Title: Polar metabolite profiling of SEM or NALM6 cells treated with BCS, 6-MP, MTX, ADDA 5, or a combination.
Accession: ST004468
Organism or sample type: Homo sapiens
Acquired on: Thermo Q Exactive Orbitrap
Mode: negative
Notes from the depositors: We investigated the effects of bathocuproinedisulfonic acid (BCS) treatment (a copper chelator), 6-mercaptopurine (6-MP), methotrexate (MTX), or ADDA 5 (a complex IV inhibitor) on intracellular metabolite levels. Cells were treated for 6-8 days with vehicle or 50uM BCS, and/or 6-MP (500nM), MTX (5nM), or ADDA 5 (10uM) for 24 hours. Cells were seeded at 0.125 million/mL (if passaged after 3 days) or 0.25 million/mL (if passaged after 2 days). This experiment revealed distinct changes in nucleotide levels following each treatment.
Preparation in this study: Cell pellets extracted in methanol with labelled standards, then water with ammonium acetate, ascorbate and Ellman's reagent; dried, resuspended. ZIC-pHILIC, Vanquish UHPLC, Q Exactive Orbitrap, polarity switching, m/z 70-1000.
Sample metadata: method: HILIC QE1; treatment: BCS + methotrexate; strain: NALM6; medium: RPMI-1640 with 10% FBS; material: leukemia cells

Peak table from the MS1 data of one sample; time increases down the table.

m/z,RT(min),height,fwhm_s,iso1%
129.031,6.85,7.0e5,16,-
154.999,6.93,3.7e6,23,9
163.018,6.93,1.0e6,11,-
115.004,6.95,6.0e6,6,-
229.987,6.95,4.7e6,3,13
350.976,6.95,4.0e6,3,11
364.992,6.95,3.6e6,6,-
110.991,6.95,2.9e6,8,-
276.988,6.95,2.2e6,3,-
381.049,6.95,2.2e6,6,7
337.048,6.95,1.9e6,3,12
291.054,6.95,1.8e6,3,-
275.980,6.95,1.7e6,3,-
426.938,6.95,1.6e6,3,13
273.977,6.95,1.5e6,3,-
245.972,6.95,1.5e6,3,-
122.991,6.95,1.4e6,8,-
303.975,6.95,1.4e6,3,-
189.021,6.95,1.4e6,11,-
118.015,6.95,1.3e6,13,-
229.977,6.95,1.2e6,7,-
232.974,6.95,1.2e6,3,-
260.993,6.95,1.1e6,3,-
292.068,6.95,1.0e6,7,-
335.073,6.95,1.0e6,3,-
274.057,6.95,9.8e5,7,-
365.054,6.95,9.8e5,7,-
123.015,6.95,9.4e5,11,-
274.001,6.95,8.8e5,5,-
275.014,6.95,8.5e5,8,-
410.961,6.95,8.5e5,4,-
343.052,6.95,7.8e5,6,-
364.042,6.95,7.7e5,6,-
362.994,6.95,7.5e5,6,-
168.012,6.95,7.5e5,21,-
154.981,6.95,7.3e5,13,-
323.008,6.95,7.0e5,3,-
228.013,6.95,6.9e5,5,-
277.996,6.95,6.7e5,2,-
151.051,6.95,6.5e5,10,-
233.982,6.95,6.5e5,3,-
380.065,6.95,6.4e5,4,-
261.982,6.95,6.3e5,3,-
107.992,6.95,6.1e5,5,-
264.073,6.95,5.8e5,4,-
234.062,6.95,5.6e5,5,-
311.063,6.95,5.5e5,6,-
247.064,6.95,5.3e5,3,-
191.039,6.95,5.1e5,10,-
335.064,6.95,4.8e5,8,-
242.176,6.95,4.8e5,8,-
164.036,6.95,4.7e5,11,-
384.961,6.95,4.7e5,4,-
185.969,6.95,4.6e5,11,-
437.075,6.95,4.5e5,6,-
245.078,6.95,4.4e5,7,-
304.068,6.95,4.4e5,5,-
512.090,6.95,4.2e5,8,-
310.999,6.97,5.9e5,9,-
181.072,6.98,3.6e6,11,-
175.025,6.98,2.7e6,11,-
281.052,6.98,2.7e6,6,10
202.036,6.98,2.6e6,23,-
348.058,6.98,2.5e6,8,23
167.005,6.98,2.1e6,11,-
141.020,6.98,1.8e6,14,-
230.067,6.98,1.8e6,7,14
80.965,6.98,1.7e6,34,-
197.996,6.98,1.4e6,6,-
142.981,6.98,9.8e5,13,-
152.036,6.98,9.1e5,13,-
283.265,6.98,9.0e5,7,-
293.177,6.98,7.7e5,6,22
340.967,6.98,7.5e5,6,-
156.030,6.98,7.4e5,11,-
123.009,6.98,7.2e5,21,-
219.051,6.98,6.8e5,6,-
183.013,6.98,6.4e5,19,-
140.036,6.98,6.3e5,10,-
212.075,6.98,6.3e5,21,-
737.949,6.98,6.2e5,6,-
74.025,6.98,6.1e5,29,-
169.008,6.98,5.9e5,14,-
76.970,6.98,5.6e5,13,-
259.057,6.98,5.4e5,8,-
222.991,6.98,5.2e5,10,-
279.037,6.98,5.2e5,4,-
121.041,6.98,5.1e5,14,-
134.048,6.98,4.8e5,18,-
291.009,6.98,4.5e5,12,-
484.095,6.98,4.4e5,8,-
261.073,6.98,4.2e5,6,-
167.989,6.98,4.2e5,8,-
320.063,7.01,5.5e6,10,18
351.038,7.01,4.6e6,3,-
250.985,7.01,4.4e6,7,-
317.033,7.01,3.7e6,4,-
289.038,7.01,2.9e6,7,-
323.043,7.01,2.2e6,6,19
331.029,7.01,2.0e6,3,-
